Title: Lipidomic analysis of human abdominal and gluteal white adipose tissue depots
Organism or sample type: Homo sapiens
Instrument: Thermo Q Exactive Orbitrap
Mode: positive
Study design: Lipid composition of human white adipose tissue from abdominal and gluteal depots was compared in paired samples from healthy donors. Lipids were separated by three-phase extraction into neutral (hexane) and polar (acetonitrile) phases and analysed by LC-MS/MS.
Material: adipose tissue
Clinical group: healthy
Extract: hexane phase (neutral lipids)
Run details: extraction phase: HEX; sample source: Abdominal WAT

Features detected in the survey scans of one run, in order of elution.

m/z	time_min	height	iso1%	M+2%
386.3999	6.54	1.3e5	-	-
407.3140	6.54	8.2e4	-	-
716.5309	6.54	7.0e4	-	-
508.4584	6.59	3.5e5	31	-
518.3704	6.59	7.5e4	-	-
447.3840	6.63	3.4e5	-	-
879.7457	6.63	1.0e5	-	-
342.2280	6.63	9.1e4	-	-
312.3266	6.67	1.8e6	23	-
259.1546	6.67	3.6e5	-	-
518.4332	6.67	1.8e5	-	-
503.4143	6.67	1.5e5	-	-
659.2882	6.67	1.3e5	-	-
365.2781	6.67	1.0e5	-	-
558.4375	6.67	8.0e4	-	-
683.3679	6.67	7.7e4	-	-
422.8824	6.67	7.1e4	-	-
399.3479	6.67	7.1e4	-	-
266.1732	6.72	2.4e5	-	-
881.7587	6.72	1.5e5	-	-
507.1390	6.72	7.9e4	-	-
746.5641	6.72	7.2e4	-	-
354.8949	6.72	6.6e4	-	-
257.1905	6.76	8.6e4	-	-
478.3900	6.81	1.0e6	34	-
338.3422	6.81	7.6e5	-	-
360.3247	6.81	1.9e5	-	-
259.1330	6.81	9.1e4	-	-
342.3737	6.81	7.7e4	-	-
372.1666	6.81	7.1e4	-	-
327.2534	6.85	9.8e5	18	-
446.3164	6.85	4.9e5	-	-
471.2881	6.85	3.6e5	32	-
460.3644	6.85	2.0e5	-	-
371.1018	6.85	1.4e5	-	-
423.3273	6.85	1.3e5	-	-
561.3388	6.85	1.0e5	-	-
882.7621	6.85	1.0e5	-	-
400.4157	6.85	1.0e5	-	-
972.7567	6.85	9.2e4	-	-
359.2055	6.85	8.8e4	-	-
426.3950	6.85	8.1e4	-	-
598.5050	6.85	7.6e4	-	-
873.7760	6.85	6.3e4	-	-
552.1979	6.90	1.1e6	47	33
509.3251	6.90	1.1e6	31	8
502.4113	6.90	4.0e5	-	-
646.3810	6.90	1.6e5	-	-
463.3792	6.90	1.1e5	-	-
302.2331	6.90	8.5e4	-	-
448.2925	6.90	7.9e4	-	-
251.0006	6.90	7.8e4	-	-
456.1416	6.90	6.9e4	-	-
464.4319	6.94	3.2e5	33	-
272.2225	6.94	9.2e4	-	-
287.2418	6.94	8.8e4	-	-
259.1909	6.94	7.8e4	-	-
467.3144	6.98	1.6e5	-	-
279.1806	6.98	7.4e4	-	-
909.7896	6.98	7.1e4	-	-
776.2335	7.03	1.3e6	76	61
530.4424	7.03	2.2e5	-	-
445.3323	7.03	1.9e5	-	-
971.7530	7.03	1.7e5	-	-
612.1649	7.03	1.4e5	-	-
294.2410	7.03	1.2e5	-	-
307.8572	7.03	1.1e5	-	-
257.1000	7.03	1.0e5	-	-
415.1061	7.03	7.9e4	-	-
686.4974	7.03	7.0e4	-	-
454.8660	7.03	6.8e4	-	-
710.4918	7.07	4.2e5	-	-
969.7386	7.07	1.5e5	-	-
964.7822	7.07	1.3e5	-	-
427.3580	7.07	1.2e5	-	-
966.7968	7.07	9.7e4	-	-
270.2796	7.07	8.7e4	-	-
329.2521	7.07	7.5e4	-	-
325.2378	7.07	7.3e4	-	-
411.1726	7.07	5.9e4	-	-
568.4589	7.12	3.3e5	-	-
573.8510	7.12	1.1e5	-	-
371.3274	7.12	6.9e4	-	-
554.4196	7.12	6.6e4	-	-
420.4056	7.16	3.7e5	27	-
403.3788	7.16	1.1e5	-	-
478.8450	7.16	6.7e4	-	-
356.9101	7.21	1.7e5	-	-
472.3633	7.21	6.7e4	-	-
510.3566	7.25	3.6e5	39	-
536.4331	7.25	1.2e5	-	-
417.8038	7.25	1.0e5	-	-
268.2123	7.25	9.4e4	-	-
469.2949	7.29	1.6e5	-	-
910.7158	7.29	1.0e5	-	-
915.6695	7.34	1.1e6	69	20
537.3143	7.34	7.4e5	-	-
582.3717	7.34	4.9e5	-	-
666.4299	7.34	2.3e5	-	-
289.1803	7.34	1.7e5	-	-
447.3738	7.34	9.3e4	-	-
375.8447	7.34	7.5e4	-	-
304.1549	7.34	7.4e4	-	-
258.2068	7.34	7.1e4	-	-
366.3736	7.38	4.7e5	-	-
859.6071	7.38	2.5e5	61	-
359.3526	7.38	1.6e5	-	-
376.3790	7.38	1.5e5	-	-
469.3025	7.38	1.2e5	-	-
931.6435	7.38	9.4e4	-	-
496.5101	7.38	7.5e4	-	-
477.0978	7.38	7.0e4	-	-
504.8604	7.38	6.9e4	-	-
550.4194	7.38	6.3e4	-	-
424.8978	7.43	1.5e5	-	-
561.3195	7.43	7.3e4	-	-
915.7061	7.47	6.6e5	60	-
414.4314	7.47	3.2e5	24	-
362.2907	7.47	7.9e4	-	-
725.6128	7.47	6.8e4	-	-
448.3917	7.52	9.2e5	31	-
431.3528	7.52	5.0e5	-	-
427.3790	7.52	3.2e5	-	-
472.4374	7.52	2.0e5	-	-
444.4059	7.52	1.9e5	-	-
556.3656	7.52	1.4e5	-	-
257.1905	7.52	8.0e4	-	-
315.2536	7.52	7.8e4	-	-
598.4455	7.52	7.4e4	-	-
319.2849	7.52	7.2e4	-	-
425.3636	7.56	3.6e5	30	-
696.4758	7.56	1.3e5	-	-
492.4430	7.56	9.7e4	-	-
341.2328	7.56	7.7e4	-	-
478.8447	7.56	6.5e4	-	-
307.1909	7.61	5.0e5	-	-
649.4031	7.61	3.8e5	-	-
447.3806	7.61	2.0e5	-	-
492.3674	7.61	1.1e5	-	-
341.2694	7.61	9.2e4	-	-
262.8884	7.61	8.3e4	-	-
506.4216	7.65	1.3e6	38	6
915.6692	7.65	8.1e5	59	-
470.4209	7.65	1.5e5	-	-
520.4367	7.65	1.5e5	-	-
492.8852	7.65	9.6e4	-	-
322.1866	7.65	7.2e4	-	-
554.4193	7.65	6.8e4	-	-
644.4932	7.65	6.2e4	-	-
765.6447	7.65	6.1e4	-	-
376.2705	7.70	7.0e4	-	-
314.2777	7.70	6.9e4	-	-
373.9005	7.74	7.0e4	-	-
391.8298	7.74	5.9e4	-	-
251.1648	7.74	5.9e4	-	-
499.3195	7.79	6.7e5	39	-
463.3205	7.79	7.3e4	-	-
427.3580	7.83	6.1e4	-	-
540.4273	7.87	4.4e5	38	-
433.3659	7.87	3.2e5	-	-
352.3578	7.87	1.4e5	-	-
438.3498	7.87	6.8e4	-	-
354.8951	7.92	7.3e4	-	-
261.0928	7.92	6.2e4	-	-
294.8789	7.92	6.0e4	-	-
558.4744	7.96	9.4e4	-	-
483.8433	7.96	7.4e4	-	-
530.4427	8.01	3.2e5	36	-
623.4538	8.01	8.0e4	-	-
271.1905	8.01	6.5e4	-	-
342.2642	8.01	5.7e4	-	-
850.2528	8.05	1.2e6	75	63
355.2849	8.05	8.5e5	24	-
694.4609	8.05	6.1e5	37	-
476.3085	8.05	8.8e4	-	-
911.6604	8.05	8.6e4	-	-
327.2171	8.05	8.1e4	-	-
456.1417	8.05	7.4e4	-	-
409.2725	8.05	6.7e4	-	-
638.4721	8.05	6.2e4	-	-
546.4895	8.10	1.7e5	46	-
686.1828	8.10	8.3e4	-	-
494.8306	8.10	6.1e4	-	-
299.1861	8.10	5.8e4	-	-
626.2170	8.14	1.5e6	54	37
497.3617	8.14	2.8e5	37	-
467.3178	8.14	2.6e5	-	-
328.2572	8.14	9.6e4	-	-
603.5354	8.14	7.8e4	-	-
686.4973	8.14	6.8e4	-	-
475.3799	8.18	2.3e5	36	-
447.2792	8.18	1.6e5	-	-
371.1020	8.18	1.0e5	-	-
598.5065	8.18	6.5e4	-	-
391.8300	8.18	5.7e4	-	-
302.1450	8.23	1.2e5	-	-
258.2070	8.23	6.5e4	-	-
499.0804	8.23	6.5e4	-	-
447.3842	8.27	2.5e5	-	-
518.3705	8.27	7.6e4	-	-
